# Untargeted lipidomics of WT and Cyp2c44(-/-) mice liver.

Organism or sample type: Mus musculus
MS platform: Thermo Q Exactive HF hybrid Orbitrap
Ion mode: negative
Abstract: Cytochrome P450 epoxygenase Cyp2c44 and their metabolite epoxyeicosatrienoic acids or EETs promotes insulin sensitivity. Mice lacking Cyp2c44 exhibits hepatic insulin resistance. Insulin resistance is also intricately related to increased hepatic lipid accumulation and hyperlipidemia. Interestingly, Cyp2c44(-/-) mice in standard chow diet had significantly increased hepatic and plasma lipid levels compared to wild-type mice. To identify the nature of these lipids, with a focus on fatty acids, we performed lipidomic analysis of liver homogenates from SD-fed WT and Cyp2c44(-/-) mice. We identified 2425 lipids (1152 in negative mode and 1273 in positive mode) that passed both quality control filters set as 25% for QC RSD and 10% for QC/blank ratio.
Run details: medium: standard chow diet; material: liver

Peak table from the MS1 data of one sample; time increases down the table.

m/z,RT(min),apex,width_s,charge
684.4091,5.48,3.3e5,21,1
626.3581,5.48,2.7e5,6,-
668.3788,5.48,2.2e5,7,-
630.3415,5.48,2.0e5,13,-
698.4248,5.48,1.8e5,13,1
660.3521,5.48,9.5e4,15,-
592.3255,5.50,2.8e5,6,-
321.2111,5.50,2.3e5,5,-
696.4097,5.50,1.7e5,6,1
632.3569,5.50,1.4e5,9,-
257.2125,5.50,1.3e5,8,-
625.3932,5.50,1.1e5,11,-
688.3826,5.50,1.0e5,14,-
948.4737,5.50,8.6e4,14,-
564.3310,5.52,7.2e5,6,1
596.3570,5.52,5.1e5,20,1
676.3835,5.52,4.5e5,5,1
618.3412,5.52,2.3e5,8,-
738.4209,5.52,2.2e5,6,-
746.4252,5.52,1.2e5,13,-
730.3953,5.52,9.3e4,13,-
440.3831,5.52,8.8e4,20,-
752.4363,5.54,9.4e5,7,1
423.3488,5.54,5.9e5,6,-
484.3311,5.54,3.4e5,5,-
620.3576,5.54,2.0e5,11,1
857.4268,5.54,2.0e5,6,-
362.1552,5.54,1.6e5,6,-
802.4527,5.54,1.6e5,15,-
534.2840,5.54,1.5e5,6,-
814.4516,5.54,1.3e5,9,-
872.4971,5.54,9.3e4,14,-
550.3159,5.56,6.8e5,8,1
931.5844,5.56,1.7e5,5,-
700.3824,5.56,8.9e4,16,-
644.3573,5.56,8.9e4,13,-
562.2552,5.56,8.6e4,5,-
546.2817,5.58,8.1e5,7,1
504.3100,5.58,5.3e5,5,-
421.3332,5.58,3.9e5,8,1
